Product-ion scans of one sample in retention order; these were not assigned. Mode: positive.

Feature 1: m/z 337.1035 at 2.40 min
mz:127.0268 ab:7 | mz:132.1015 ab:10 | mz:151.0399 ab:7 | mz:177.0390 ab:8 | mz:177.1292 ab:9 | mz:178.1205 ab:10 | mz:202.0909 ab:8 | mz:259.0620 ab:9 | mz:287.0539 ab:69 | mz:295.1241 ab:8 | mz:296.1465 ab:7 | mz:316.1199 ab:8 | mz:335.0709 ab:8 | mz:337.1039 ab:100

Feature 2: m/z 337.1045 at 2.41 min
mz:140.9886 ab:6 | mz:159.0710 ab:10 | mz:166.0863 ab:10 | mz:213.0998 ab:6 | mz:226.9908 ab:6 | mz:253.0075 ab:7 | mz:255.0388 ab:6 | mz:279.0194 ab:6 | mz:280.0583 ab:6 | mz:283.0847 ab:6 | mz:287.0495 ab:12 | mz:310.0648 ab:12 | mz:326.0667 ab:22 | mz:337.1030 ab:100

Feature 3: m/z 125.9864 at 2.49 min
mz:84.9586 ab:100 | mz:102.9696 ab:41

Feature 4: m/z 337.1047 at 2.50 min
mz:177.0535 ab:6 | mz:178.0500 ab:4 | mz:199.0563 ab:4 | mz:203.0427 ab:5 | mz:212.0342 ab:4 | mz:237.0246 ab:6 | mz:248.9488 ab:5 | mz:256.9984 ab:4 | mz:290.9866 ab:4 | mz:291.0805 ab:5 | mz:294.9141 ab:8 | mz:298.9700 ab:5 | mz:299.0222 ab:6 | mz:337.1047 ab:100

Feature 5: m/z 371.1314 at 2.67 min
mz:91.0415 ab:2 | mz:198.9545 ab:2 | mz:207.0629 ab:8 | mz:210.0777 ab:2 | mz:231.0636 ab:2 | mz:251.0663 ab:6 | mz:285.1267 ab:2 | mz:327.0969 ab:3 | mz:327.1471 ab:10 | mz:348.0565 ab:3 | mz:359.8768 ab:2 | mz:360.1260 ab:3 | mz:369.1177 ab:4 | mz:371.1305 ab:100

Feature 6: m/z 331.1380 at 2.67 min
mz:95.0836 ab:11 | mz:109.0269 ab:11 | mz:127.0369 ab:51 | mz:141.0944 ab:11 | mz:185.0108 ab:10 | mz:191.0197 ab:11 | mz:209.1161 ab:15 | mz:231.0514 ab:26 | mz:237.0264 ab:27 | mz:271.0607 ab:100 | mz:272.0620 ab:19 | mz:273.0660 ab:10 | mz:318.0548 ab:13 | mz:318.0812 ab:10

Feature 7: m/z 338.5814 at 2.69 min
mz:127.0462 ab:12 | mz:167.0714 ab:11 | mz:176.9863 ab:16 | mz:191.0672 ab:10 | mz:207.0940 ab:9 | mz:207.1492 ab:10 | mz:212.0664 ab:14 | mz:221.0585 ab:9 | mz:239.0354 ab:10 | mz:271.0581 ab:100 | mz:309.0130 ab:12 | mz:319.0983 ab:12 | mz:322.0954 ab:10 | mz:323.0215 ab:10

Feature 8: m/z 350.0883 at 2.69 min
mz:179.0203 ab:4 | mz:185.0119 ab:6 | mz:203.0228 ab:9 | mz:219.0190 ab:6 | mz:237.0264 ab:8 | mz:271.0587 ab:100 | mz:272.0644 ab:10 | mz:309.0615 ab:7 | mz:318.0692 ab:22 | mz:327.0775 ab:18 | mz:328.0841 ab:4 | mz:339.0854 ab:4 | mz:341.0688 ab:15 | mz:345.0286 ab:5

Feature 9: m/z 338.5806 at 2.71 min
mz:151.0374 ab:23 | mz:201.0413 ab:25 | mz:209.1238 ab:23 | mz:225.1091 ab:25 | mz:239.7716 ab:26 | mz:246.9564 ab:30 | mz:271.0620 ab:100 | mz:272.0664 ab:26 | mz:277.0070 ab:23 | mz:284.0616 ab:22 | mz:317.1215 ab:28 | mz:318.0743 ab:44 | mz:336.1863 ab:38 | mz:337.0642 ab:52

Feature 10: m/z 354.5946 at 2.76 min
mz:127.0366 ab:16 | mz:137.0607 ab:15 | mz:149.0587 ab:13 | mz:153.0153 ab:40 | mz:201.0152 ab:13 | mz:237.0306 ab:32 | mz:252.0513 ab:13 | mz:286.0465 ab:13 | mz:291.0791 ab:13 | mz:303.0892 ab:39 | mz:304.0918 ab:14 | mz:325.0752 ab:56 | mz:334.0811 ab:88 | mz:343.0873 ab:100

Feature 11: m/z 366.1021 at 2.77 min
mz:85.0273 ab:5 | mz:153.0179 ab:34 | mz:177.0545 ab:25 | mz:179.0335 ab:5 | mz:203.0226 ab:6 | mz:219.0180 ab:8 | mz:237.0277 ab:12 | mz:303.0858 ab:49 | mz:304.0916 ab:10 | mz:325.0760 ab:55 | mz:334.0809 ab:60 | mz:335.0825 ab:7 | mz:343.0867 ab:100 | mz:344.0896 ab:5

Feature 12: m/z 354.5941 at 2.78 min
mz:85.0266 ab:24 | mz:153.0173 ab:27 | mz:163.0403 ab:15 | mz:177.0550 ab:67 | mz:219.0195 ab:25 | mz:225.0348 ab:13 | mz:237.0263 ab:34 | mz:261.0459 ab:27 | mz:303.0829 ab:47 | mz:308.0838 ab:18 | mz:325.0753 ab:52 | mz:334.0814 ab:89 | mz:343.0241 ab:14 | mz:343.0878 ab:100

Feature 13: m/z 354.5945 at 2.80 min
mz:112.9839 ab:12 | mz:145.0329 ab:15 | mz:153.0192 ab:51 | mz:177.0540 ab:31 | mz:200.9891 ab:12 | mz:219.0151 ab:12 | mz:237.0259 ab:19 | mz:261.0617 ab:16 | mz:301.0724 ab:20 | mz:303.0844 ab:44 | mz:304.0921 ab:13 | mz:325.0730 ab:38 | mz:334.0827 ab:88 | mz:343.0898 ab:100

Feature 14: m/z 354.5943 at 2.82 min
mz:110.9732 ab:29 | mz:155.0780 ab:25 | mz:177.0576 ab:35 | mz:179.0220 ab:20 | mz:237.0298 ab:21 | mz:261.0504 ab:28 | mz:286.0481 ab:50 | mz:299.0072 ab:19 | mz:301.0731 ab:100 | mz:302.0726 ab:27 | mz:303.0878 ab:37 | mz:306.1972 ab:18 | mz:325.0792 ab:39 | mz:343.0879 ab:47

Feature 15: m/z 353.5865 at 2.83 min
mz:167.0741 ab:17 | mz:176.9887 ab:12 | mz:188.0327 ab:10 | mz:197.0310 ab:10 | mz:219.0166 ab:15 | mz:258.0521 ab:18 | mz:286.0446 ab:26 | mz:298.0952 ab:10 | mz:301.0696 ab:100 | mz:302.0738 ab:31 | mz:323.1064 ab:10 | mz:333.0723 ab:11 | mz:343.0825 ab:17 | mz:347.0816 ab:9

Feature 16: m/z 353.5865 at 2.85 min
mz:93.0683 ab:11 | mz:137.0588 ab:13 | mz:195.0165 ab:16 | mz:203.0211 ab:18 | mz:219.0182 ab:20 | mz:255.1021 ab:13 | mz:286.0404 ab:21 | mz:287.0492 ab:15 | mz:291.0282 ab:12 | mz:301.0651 ab:100 | mz:302.0702 ab:22 | mz:333.0776 ab:31 | mz:342.0804 ab:17 | mz:351.1306 ab:11

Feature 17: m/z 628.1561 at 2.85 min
mz:149.1305 ab:8 | mz:177.0542 ab:10 | mz:207.0615 ab:13 | mz:301.0706 ab:100 | mz:302.0720 ab:20 | mz:303.0850 ab:9 | mz:305.2454 ab:15 | mz:359.2756 ab:15 | mz:375.0384 ab:17 | mz:393.0481 ab:21 | mz:463.1211 ab:21 | mz:609.1750 ab:23 | mz:611.1892 ab:8 | mz:628.1555 ab:26

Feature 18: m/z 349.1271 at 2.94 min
mz:98.9711 ab:8 | mz:119.0472 ab:6 | mz:126.9959 ab:10 | mz:151.1124 ab:6 | mz:158.0690 ab:7 | mz:183.0095 ab:6 | mz:203.0036 ab:5 | mz:243.0565 ab:5 | mz:245.1113 ab:32 | mz:302.0300 ab:7 | mz:303.0533 ab:6 | mz:332.0815 ab:6 | mz:347.0796 ab:6 | mz:349.1251 ab:100

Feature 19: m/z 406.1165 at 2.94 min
mz:179.0385 ab:3 | mz:235.1063 ab:2 | mz:253.1109 ab:4 | mz:269.1057 ab:7 | mz:271.1266 ab:5 | mz:279.0918 ab:19 | mz:297.0556 ab:2 | mz:297.1008 ab:100 | mz:298.0999 ab:6 | mz:299.1029 ab:5 | mz:315.1105 ab:16 | mz:339.1138 ab:4 | mz:383.1017 ab:22 | mz:384.1076 ab:5

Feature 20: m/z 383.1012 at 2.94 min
mz:79.0540 ab:12 | mz:121.0701 ab:12 | mz:191.1920 ab:10 | mz:195.0446 ab:12 | mz:273.1505 ab:11 | mz:279.0897 ab:12 | mz:297.1003 ab:100 | mz:313.0742 ab:11 | mz:315.1034 ab:11 | mz:321.1152 ab:18 | mz:323.0932 ab:13 | mz:328.1298 ab:11 | mz:376.4468 ab:11 | mz:383.0992 ab:24

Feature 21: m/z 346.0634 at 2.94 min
mz:125.0568 ab:26 | mz:149.0566 ab:28 | mz:167.0712 ab:18 | mz:220.0282 ab:21 | mz:223.1319 ab:52 | mz:241.1431 ab:21 | mz:245.1149 ab:38 | mz:261.0292 ab:21 | mz:294.1161 ab:21 | mz:297.0984 ab:33 | mz:324.0641 ab:36 | mz:332.0572 ab:49 | mz:344.1732 ab:25 | mz:346.0641 ab:100

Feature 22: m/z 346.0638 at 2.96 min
mz:98.9728 ab:28 | mz:110.9750 ab:30 | mz:149.0365 ab:21 | mz:212.0159 ab:32 | mz:219.0222 ab:21 | mz:223.0753 ab:24 | mz:243.1711 ab:21 | mz:289.0334 ab:34 | mz:297.1004 ab:28 | mz:302.0411 ab:25 | mz:304.1017 ab:26 | mz:315.0623 ab:23 | mz:324.0757 ab:36 | mz:346.0659 ab:100

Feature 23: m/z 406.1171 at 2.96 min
mz:253.1132 ab:13 | mz:261.0782 ab:7 | mz:269.1132 ab:7 | mz:270.1094 ab:6 | mz:279.0884 ab:27 | mz:280.0932 ab:8 | mz:297.1000 ab:100 | mz:298.1122 ab:6 | mz:315.1099 ab:17 | mz:374.0455 ab:8 | mz:383.0996 ab:33 | mz:384.1079 ab:6 | mz:394.0341 ab:6 | mz:401.1250 ab:7

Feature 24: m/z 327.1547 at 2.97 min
mz:103.0357 ab:54 | mz:129.1017 ab:47 | mz:149.0583 ab:91 | mz:203.0250 ab:47 | mz:223.1291 ab:60 | mz:227.0711 ab:52 | mz:229.0838 ab:57 | mz:239.0733 ab:96 | mz:241.1463 ab:62 | mz:243.0636 ab:49 | mz:255.0564 ab:49 | mz:271.0981 ab:77 | mz:285.1112 ab:100 | mz:287.1193 ab:51

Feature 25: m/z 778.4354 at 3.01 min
mz:177.0519 ab:2 | mz:194.1258 ab:2 | mz:212.1405 ab:2 | mz:237.1342 ab:3 | mz:244.1043 ab:3 | mz:334.1869 ab:2 | mz:357.1971 ab:3 | mz:480.2270 ab:2 | mz:577.2990 ab:3 | mz:662.3710 ab:2 | mz:750.4595 ab:2 | mz:761.4081 ab:2 | mz:776.2977 ab:2 | mz:778.4370 ab:100

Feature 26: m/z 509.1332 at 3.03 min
mz:175.0386 ab:25 | mz:207.0644 ab:45 | mz:251.0688 ab:16 | mz:269.0794 ab:11 | mz:281.0761 ab:23 | mz:351.1052 ab:10 | mz:359.0422 ab:9 | mz:377.0524 ab:13 | mz:395.0708 ab:23 | mz:494.1748 ab:41 | mz:495.1835 ab:10 | mz:503.1024 ab:10 | mz:507.1663 ab:11 | mz:509.1319 ab:100

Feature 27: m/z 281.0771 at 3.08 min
mz:124.0363 ab:57 | mz:127.0731 ab:75 | mz:145.1004 ab:55 | mz:148.1086 ab:60 | mz:162.1322 ab:60 | mz:165.1217 ab:57 | mz:172.9719 ab:90 | mz:178.9828 ab:62 | mz:181.1107 ab:88 | mz:206.0398 ab:65 | mz:220.0320 ab:65 | mz:229.0891 ab:75 | mz:246.0947 ab:55 | mz:261.2853 ab:100

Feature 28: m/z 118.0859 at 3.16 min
mz:91.0518 ab:6 | mz:118.0868 ab:100

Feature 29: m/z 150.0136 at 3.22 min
mz:99.0060 ab:4 | mz:104.0097 ab:8 | mz:105.0429 ab:6 | mz:120.0241 ab:13 | mz:128.0073 ab:15 | mz:132.0044 ab:17 | mz:133.1063 ab:12 | mz:139.9818 ab:6 | mz:146.0311 ab:8 | mz:150.0133 ab:100

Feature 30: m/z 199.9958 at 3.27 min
mz:106.9878 ab:13 | mz:125.0013 ab:12 | mz:137.0301 ab:13 | mz:140.9625 ab:11 | mz:153.0006 ab:15 | mz:158.9673 ab:30 | mz:173.9714 ab:14 | mz:175.9818 ab:11 | mz:176.0126 ab:38 | mz:176.0424 ab:10 | mz:176.9777 ab:100 | mz:184.9826 ab:17 | mz:191.0550 ab:22 | mz:199.9947 ab:25

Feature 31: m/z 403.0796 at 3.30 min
mz:145.0488 ab:8 | mz:274.0421 ab:11 | mz:279.0421 ab:10 | mz:301.0466 ab:10 | mz:317.0651 ab:100 | mz:318.0746 ab:18 | mz:337.0645 ab:9 | mz:350.0842 ab:10 | mz:361.0674 ab:11 | mz:372.0829 ab:43 | mz:381.0663 ab:10 | mz:387.0617 ab:10 | mz:391.0415 ab:11 | mz:403.0804 ab:38

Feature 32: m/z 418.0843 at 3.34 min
mz:145.0582 ab:17 | mz:219.0168 ab:19 | mz:303.0405 ab:21 | mz:307.0779 ab:18 | mz:316.1045 ab:18 | mz:332.0571 ab:51 | mz:346.0549 ab:27 | mz:347.0750 ab:100 | mz:363.0573 ab:34 | mz:363.2403 ab:16 | mz:367.0674 ab:43 | mz:376.0718 ab:17 | mz:387.0879 ab:71 | mz:388.0884 ab:21

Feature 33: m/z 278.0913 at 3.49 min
mz:98.9731 ab:29 | mz:105.0674 ab:21 | mz:133.0644 ab:62 | mz:133.1008 ab:22 | mz:147.1118 ab:21 | mz:161.0112 ab:63 | mz:179.0239 ab:22 | mz:185.0129 ab:45 | mz:195.0116 ab:24 | mz:221.0389 ab:49 | mz:226.0700 ab:73 | mz:235.0710 ab:100 | mz:244.0752 ab:30 | mz:278.0919 ab:78

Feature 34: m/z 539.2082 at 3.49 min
mz:121.0992 ab:4 | mz:167.0333 ab:8 | mz:220.0632 ab:4 | mz:281.0809 ab:4 | mz:435.1675 ab:8 | mz:453.1730 ab:76 | mz:454.1741 ab:11 | mz:498.4913 ab:11 | mz:507.4973 ab:16 | mz:510.0030 ab:5 | mz:519.0067 ab:5 | mz:536.2104 ab:7 | mz:537.2200 ab:8 | mz:539.2103 ab:100

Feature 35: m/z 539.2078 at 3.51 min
mz:85.0295 ab:7 | mz:229.0938 ab:6 | mz:281.0761 ab:13 | mz:289.0631 ab:7 | mz:299.0915 ab:8 | mz:354.1451 ab:6 | mz:435.1635 ab:12 | mz:436.1689 ab:6 | mz:453.1772 ab:67 | mz:454.1742 ab:21 | mz:455.1857 ab:10 | mz:507.4992 ab:20 | mz:537.2225 ab:10 | mz:539.2064 ab:100

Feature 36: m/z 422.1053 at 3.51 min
mz:143.0474 ab:17 | mz:153.0113 ab:18 | mz:177.0246 ab:19 | mz:177.0553 ab:22 | mz:189.0252 ab:18 | mz:252.0483 ab:23 | mz:299.1460 ab:17 | mz:316.0814 ab:28 | mz:325.0894 ab:21 | mz:326.0223 ab:17 | mz:341.0835 ab:23 | mz:353.1184 ab:16 | mz:420.1708 ab:18 | mz:422.1048 ab:100

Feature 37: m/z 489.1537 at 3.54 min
mz:85.0303 ab:33 | mz:149.0947 ab:14 | mz:242.0804 ab:43 | mz:259.0786 ab:19 | mz:265.0528 ab:13 | mz:303.0748 ab:14 | mz:377.0546 ab:23 | mz:395.0636 ab:18 | mz:413.0504 ab:15 | mz:419.0626 ab:23 | mz:446.8624 ab:20 | mz:480.1446 ab:95 | mz:487.2234 ab:24 | mz:489.1550 ab:100

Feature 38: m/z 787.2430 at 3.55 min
mz:153.0169 ab:19 | mz:179.1058 ab:15 | mz:252.0736 ab:13 | mz:279.0621 ab:22 | mz:283.0942 ab:14 | mz:309.0580 ab:13 | mz:311.0912 ab:100 | mz:312.0962 ab:32 | mz:313.0763 ab:14 | mz:371.1356 ab:14 | mz:479.1289 ab:60 | mz:480.1506 ab:22 | mz:521.1513 ab:12 | mz:641.1769 ab:13

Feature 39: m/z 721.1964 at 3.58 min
mz:119.0492 ab:6 | mz:175.0382 ab:31 | mz:176.0394 ab:4 | mz:177.0529 ab:4 | mz:207.0656 ab:100 | mz:208.0679 ab:13 | mz:213.0883 ab:3 | mz:316.0535 ab:4 | mz:396.1815 ab:3 | mz:605.1805 ab:4 | mz:678.6326 ab:3 | mz:717.3688 ab:3 | mz:718.3653 ab:7 | mz:719.2591 ab:3

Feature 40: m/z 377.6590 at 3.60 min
mz:178.0669 ab:7 | mz:191.0704 ab:6 | mz:195.0340 ab:6 | mz:239.9344 ab:7 | mz:271.1241 ab:8 | mz:274.9827 ab:6 | mz:301.1454 ab:7 | mz:305.0838 ab:6 | mz:334.0923 ab:8 | mz:340.0957 ab:6 | mz:363.6656 ab:6 | mz:368.6678 ab:14 | mz:369.1537 ab:9 | mz:377.6609 ab:100

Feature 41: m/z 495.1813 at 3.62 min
mz:109.1000 ab:6 | mz:177.0525 ab:10 | mz:179.1419 ab:6 | mz:185.0406 ab:31 | mz:207.0664 ab:6 | mz:269.1293 ab:8 | mz:323.1846 ab:14 | mz:329.1642 ab:6 | mz:333.1169 ab:9 | mz:341.1922 ab:8 | mz:391.1732 ab:40 | mz:392.1819 ab:6 | mz:489.6986 ab:8 | mz:495.1844 ab:100

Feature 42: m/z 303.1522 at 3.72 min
mz:83.0089 ab:13 | mz:110.0726 ab:13 | mz:142.0838 ab:12 | mz:158.9842 ab:12 | mz:179.0170 ab:12 | mz:219.0113 ab:11 | mz:219.0952 ab:14 | mz:236.1146 ab:13 | mz:237.0252 ab:13 | mz:242.9292 ab:11 | mz:259.0954 ab:38 | mz:274.0708 ab:32 | mz:290.0790 ab:23 | mz:303.1491 ab:100

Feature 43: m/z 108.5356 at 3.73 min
mz:77.9986 ab:88 | mz:87.0030 ab:100 | mz:88.0037 ab:28 | mz:90.9488 ab:35 | mz:96.0066 ab:75

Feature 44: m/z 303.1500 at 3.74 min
mz:81.0697 ab:9 | mz:95.0869 ab:12 | mz:153.1253 ab:9 | mz:160.0013 ab:9 | mz:188.1273 ab:9 | mz:191.0237 ab:12 | mz:206.9769 ab:8 | mz:233.0301 ab:8 | mz:239.0902 ab:9 | mz:259.0912 ab:13 | mz:281.9210 ab:10 | mz:285.0524 ab:9 | mz:290.0964 ab:9 | mz:303.1537 ab:100

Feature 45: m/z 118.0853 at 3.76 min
mz:96.9954 ab:18 | mz:118.0860 ab:100

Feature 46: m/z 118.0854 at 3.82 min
mz:115.5033 ab:11 | mz:118.0854 ab:100

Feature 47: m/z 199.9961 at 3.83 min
mz:120.9541 ab:10 | mz:130.0155 ab:11 | mz:149.1325 ab:9 | mz:157.9643 ab:19 | mz:158.0001 ab:45 | mz:159.9906 ab:10 | mz:175.9682 ab:9 | mz:176.0143 ab:48 | mz:178.9742 ab:14 | mz:185.1436 ab:16 | mz:186.8161 ab:14 | mz:190.9475 ab:11 | mz:194.9880 ab:14 | mz:199.9957 ab:100

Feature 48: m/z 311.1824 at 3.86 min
mz:135.0437 ab:8 | mz:143.0558 ab:8 | mz:151.1081 ab:10 | mz:161.0347 ab:8 | mz:169.0996 ab:8 | mz:237.0272 ab:12 | mz:251.0645 ab:14 | mz:252.1149 ab:9 | mz:254.0690 ab:8 | mz:263.0132 ab:16 | mz:274.2138 ab:9 | mz:281.0409 ab:10 | mz:288.9985 ab:8 | mz:311.1819 ab:100

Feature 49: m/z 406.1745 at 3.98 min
mz:127.0339 ab:17 | mz:165.0641 ab:14 | mz:165.0895 ab:100 | mz:166.0961 ab:16 | mz:217.0759 ab:17 | mz:251.1480 ab:22 | mz:260.1587 ab:22 | mz:273.1414 ab:18 | mz:282.1528 ab:16 | mz:366.6687 ab:14 | mz:375.1793 ab:18 | mz:381.1957 ab:20 | mz:397.1754 ab:26 | mz:397.6672 ab:16

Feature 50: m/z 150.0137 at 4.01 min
mz:90.9027 ab:6 | mz:109.0634 ab:11 | mz:110.0095 ab:7 | mz:125.9831 ab:14 | mz:132.0044 ab:20 | mz:132.0804 ab:8 | mz:141.9480 ab:8 | mz:146.0267 ab:10 | mz:150.0128 ab:100

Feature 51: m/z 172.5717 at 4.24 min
mz:88.0089 ab:9 | mz:104.9712 ab:6 | mz:120.9830 ab:11 | mz:122.0244 ab:6 | mz:129.0693 ab:10 | mz:130.1334 ab:10 | mz:130.9653 ab:6 | mz:132.0072 ab:9 | mz:149.0163 ab:8 | mz:149.9420 ab:7 | mz:150.0145 ab:100 | mz:156.9707 ab:8 | mz:161.0659 ab:10 | mz:163.9540 ab:10

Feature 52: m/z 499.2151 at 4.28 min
mz:85.0276 ab:13 | mz:177.0526 ab:12 | mz:229.0892 ab:14 | mz:270.0877 ab:13 | mz:287.0977 ab:11 | mz:330.0675 ab:13 | mz:381.1932 ab:12 | mz:395.1630 ab:14 | mz:411.2129 ab:17 | mz:413.1742 ab:100 | mz:414.1761 ab:25 | mz:417.1368 ab:11 | mz:456.0834 ab:12 | mz:499.2131 ab:95

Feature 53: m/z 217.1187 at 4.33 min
mz:149.0917 ab:7 | mz:152.0340 ab:8 | mz:159.0676 ab:10 | mz:161.0364 ab:12 | mz:166.9111 ab:13 | mz:170.0418 ab:35 | mz:176.8311 ab:15 | mz:179.0455 ab:9 | mz:184.0526 ab:11 | mz:192.0820 ab:12 | mz:192.9975 ab:11 | mz:193.0559 ab:67 | mz:204.0452 ab:11 | mz:217.1166 ab:100

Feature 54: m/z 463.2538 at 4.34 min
mz:95.0849 ab:5 | mz:127.0387 ab:11 | mz:151.0729 ab:8 | mz:161.1323 ab:17 | mz:177.1274 ab:5 | mz:179.1423 ab:20 | mz:197.1553 ab:16 | mz:287.1670 ab:7 | mz:305.1750 ab:22 | mz:323.1830 ab:48 | mz:324.1890 ab:7 | mz:341.1947 ab:100 | mz:342.1993 ab:18 | mz:359.2082 ab:14

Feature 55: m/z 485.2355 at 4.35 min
mz:179.1441 ab:2 | mz:271.1206 ab:3 | mz:285.1394 ab:3 | mz:295.1227 ab:3 | mz:313.1316 ab:6 | mz:339.1754 ab:6 | mz:355.1451 ab:2 | mz:378.1734 ab:2 | mz:381.1903 ab:6 | mz:399.1986 ab:76 | mz:400.1996 ab:14 | mz:430.2153 ab:2 | mz:458.6999 ab:2 | mz:485.2348 ab:100

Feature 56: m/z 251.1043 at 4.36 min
mz:84.9582 ab:13 | mz:95.0849 ab:14 | mz:158.9940 ab:12 | mz:161.0127 ab:16 | mz:165.0069 ab:13 | mz:178.0746 ab:15 | mz:180.9954 ab:13 | mz:181.0790 ab:11 | mz:193.0846 ab:13 | mz:199.0811 ab:65 | mz:202.0833 ab:27 | mz:208.0840 ab:100 | mz:217.0868 ab:13 | mz:251.1079 ab:30

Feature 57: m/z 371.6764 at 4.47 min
mz:200.0701 ab:6 | mz:239.1078 ab:6 | mz:282.1137 ab:5 | mz:317.6561 ab:5 | mz:327.1568 ab:9 | mz:335.6643 ab:6 | mz:336.8829 ab:5 | mz:340.6600 ab:12 | mz:341.1663 ab:5 | mz:345.8907 ab:5 | mz:349.6663 ab:8 | mz:351.6724 ab:5 | mz:361.6659 ab:5 | mz:371.6768 ab:100

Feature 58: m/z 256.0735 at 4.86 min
mz:137.1019 ab:21 | mz:186.9974 ab:19 | mz:191.0253 ab:22 | mz:195.1345 ab:59 | mz:196.1378 ab:20 | mz:213.0460 ab:26 | mz:217.0549 ab:24 | mz:218.0337 ab:23 | mz:227.0402 ab:41 | mz:227.0696 ab:30 | mz:229.0494 ab:73 | mz:234.9398 ab:31 | mz:236.0359 ab:100 | mz:252.9545 ab:48

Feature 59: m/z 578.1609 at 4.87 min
mz:343.0872 ab:17 | mz:349.1493 ab:13 | mz:371.0647 ab:44 | mz:372.0606 ab:10 | mz:373.1282 ab:21 | mz:385.9825 ab:11 | mz:386.0841 ab:65 | mz:395.0907 ab:17 | mz:398.1036 ab:14 | mz:401.1045 ab:13 | mz:474.8322 ab:11 | mz:555.8934 ab:11 | mz:563.1286 ab:13 | mz:578.1636 ab:100

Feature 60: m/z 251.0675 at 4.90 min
mz:182.9199 ab:60 | mz:185.0269 ab:100 | mz:185.9926 ab:65 | mz:190.0191 ab:93 | mz:197.0269 ab:58 | mz:198.0412 ab:58 | mz:211.0471 ab:62 | mz:211.7499 ab:73 | mz:212.0226 ab:55 | mz:213.0231 ab:56 | mz:227.0451 ab:58 | mz:239.9339 ab:65 | mz:242.0575 ab:71 | mz:246.1213 ab:76

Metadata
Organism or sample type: Citrus sinensis
Instrument: maXis 4G
Preparation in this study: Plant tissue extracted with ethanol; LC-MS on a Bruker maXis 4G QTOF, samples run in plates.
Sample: genotype: rootstock: Swingle; health: Sick; material: Leaf; strain: Valencia; hlb disease rating: 5
Project: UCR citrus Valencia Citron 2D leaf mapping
